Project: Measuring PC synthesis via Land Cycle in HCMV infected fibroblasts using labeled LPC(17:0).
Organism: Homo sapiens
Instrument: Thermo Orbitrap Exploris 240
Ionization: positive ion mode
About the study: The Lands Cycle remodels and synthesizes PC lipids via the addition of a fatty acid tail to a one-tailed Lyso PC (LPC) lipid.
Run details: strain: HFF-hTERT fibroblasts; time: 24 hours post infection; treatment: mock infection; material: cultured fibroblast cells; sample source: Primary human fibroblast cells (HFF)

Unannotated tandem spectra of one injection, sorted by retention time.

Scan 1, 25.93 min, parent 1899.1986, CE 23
m/z,Relative %
153.4923,78
200.0800,69
283.6701,73
574.1921,81
1107.6653,100
1252.0167,74

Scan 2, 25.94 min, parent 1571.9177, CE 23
m/z,Relative %
263.2512,96
285.9602,73
288.2981,86
438.9906,100
503.3181,100
1061.0713,88
1307.8326,96
1411.6843,88

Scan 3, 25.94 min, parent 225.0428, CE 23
m/z,Relative %
88.9782,30
225.0432,100

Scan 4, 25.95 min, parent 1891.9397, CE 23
m/z,Relative %
163.0824,67
202.0887,100
347.8138,76
353.5400,70
368.7668,74
848.2007,71
1037.7251,70

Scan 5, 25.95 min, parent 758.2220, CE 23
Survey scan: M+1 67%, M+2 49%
m/z,Relative %
111.0238,5
149.0446,6
167.0554,11
181.9163,5
221.0847,14
225.0426,7
239.0950,21
281.0509,34
295.1029,5
299.0617,100
341.0186,9
355.0703,48
359.0280,38
408.2099,6
415.0369,50
429.0884,63
503.1074,50
758.2234,6

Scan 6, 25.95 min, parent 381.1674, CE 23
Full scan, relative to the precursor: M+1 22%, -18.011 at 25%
m/z,Relative %
65.9641,5
88.9783,7
123.0060,6
381.1669,100

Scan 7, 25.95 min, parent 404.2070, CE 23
m/z,Relative %
131.9937,84
175.1464,81
218.8702,88
292.1885,100

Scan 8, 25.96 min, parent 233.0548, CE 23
m/z,Relative %
88.9782,17
128.0110,13
189.0632,14
233.0544,100

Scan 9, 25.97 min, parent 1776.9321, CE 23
m/z,Relative %
189.8538,60
202.0887,100
202.5610,50
358.5400,45
437.7907,59
568.9582,54
581.7496,52
777.0649,59
1672.8219,55

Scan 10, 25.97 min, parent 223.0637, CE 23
m/z,Relative %
49.9597,15
56.0794,16
148.1277,15
151.9898,15
223.0630,100

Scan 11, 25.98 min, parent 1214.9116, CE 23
m/z,Relative %
192.8056,94
194.8474,85
195.7715,85
535.3573,79
672.4043,89
969.2556,92
1086.0045,100

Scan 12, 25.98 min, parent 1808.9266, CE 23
m/z,Relative %
172.9220,81
223.5994,77
240.8131,68
305.4282,76
434.8391,86
497.1389,77
876.2355,79
895.2711,69
1189.0287,100
1356.5702,71

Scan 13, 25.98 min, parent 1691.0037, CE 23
m/z,Relative %
157.1538,100
193.4858,100
329.6480,90
524.3220,91
607.4726,88
639.2560,82
1019.4066,83
1144.5695,81

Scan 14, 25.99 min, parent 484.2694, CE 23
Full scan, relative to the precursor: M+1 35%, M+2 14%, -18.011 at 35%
m/z,Relative %
77.0082,43
79.9565,37
84.9806,36
265.2275,34
315.2650,38
484.2748,100

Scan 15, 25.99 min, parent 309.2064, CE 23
m/z,Relative %
51.0697,72
53.4222,88
63.7821,81
73.6288,78
76.8325,78
82.2209,71
88.9783,84
89.7582,73
143.7035,74
165.0946,71
189.2967,68
222.3643,70
224.5657,100
263.3658,77

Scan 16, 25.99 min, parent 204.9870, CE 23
m/z,Relative %
73.0879,9
88.9782,24
137.9683,11
149.0062,9
204.9871,100

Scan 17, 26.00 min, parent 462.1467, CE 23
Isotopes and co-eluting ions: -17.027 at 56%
m/z,Relative %
86.9905,86
108.1291,78
116.9786,96
121.1337,82
129.8525,95
149.1047,90
156.0777,99
268.7685,89
271.7509,88
390.0938,100
402.1445,95

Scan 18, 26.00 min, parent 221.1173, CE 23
m/z,Relative %
77.0219,6
79.9097,6
88.9782,6
90.9766,33
122.8803,6
133.9774,6
221.1173,100

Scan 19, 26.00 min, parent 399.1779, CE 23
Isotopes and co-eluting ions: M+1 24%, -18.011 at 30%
m/z,Relative %
98.0165,2
115.9748,2
127.9345,2
150.1034,2
153.8345,2
159.8891,2
167.1406,2
231.8186,2
233.0208,2
399.1776,100

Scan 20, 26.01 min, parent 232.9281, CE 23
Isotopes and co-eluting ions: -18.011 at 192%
m/z,Relative %
63.9144,95
106.1164,100

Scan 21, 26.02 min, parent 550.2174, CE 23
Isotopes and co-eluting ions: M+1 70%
m/z,Relative %
59.9699,87
69.9256,86
176.8293,80
183.2292,82
304.9356,81
354.2671,98
385.9006,100

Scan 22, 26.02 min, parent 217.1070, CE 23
m/z,Relative %
78.8846,19
83.9493,17
137.8674,21
217.1068,100

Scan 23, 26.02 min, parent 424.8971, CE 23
m/z,Relative %
60.2304,90
71.4144,92
97.3930,100
125.5760,85

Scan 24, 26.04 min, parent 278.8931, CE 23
m/z,Relative %
65.9619,100

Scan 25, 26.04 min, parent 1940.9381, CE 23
m/z,Relative %
232.7306,100
239.4749,99
262.9248,99
429.2529,88
503.3304,94

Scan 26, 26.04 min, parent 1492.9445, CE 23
m/z,Relative %
285.7202,91
328.1301,85
415.2522,95
502.7612,88
740.8248,93
755.4274,100

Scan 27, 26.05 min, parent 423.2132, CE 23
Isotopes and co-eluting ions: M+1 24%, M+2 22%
m/z,Relative %
77.0596,7
135.9495,8
200.1152,7
208.9509,7
212.0553,8
423.2142,100

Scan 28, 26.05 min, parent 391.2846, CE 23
m/z,Relative %
146.8287,96
182.1430,85
185.0949,91
191.1356,98
220.7939,87
253.9203,84
290.2495,93
341.2221,100
380.3923,89

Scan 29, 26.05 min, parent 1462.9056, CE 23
m/z,Relative %
262.7985,99
431.8921,89
844.0723,90
968.0295,97
1155.6504,100

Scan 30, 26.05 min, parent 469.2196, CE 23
m/z,Relative %
84.9819,34
105.0577,28
167.0199,25
202.0656,46
300.1834,29
407.1496,27
469.2196,100
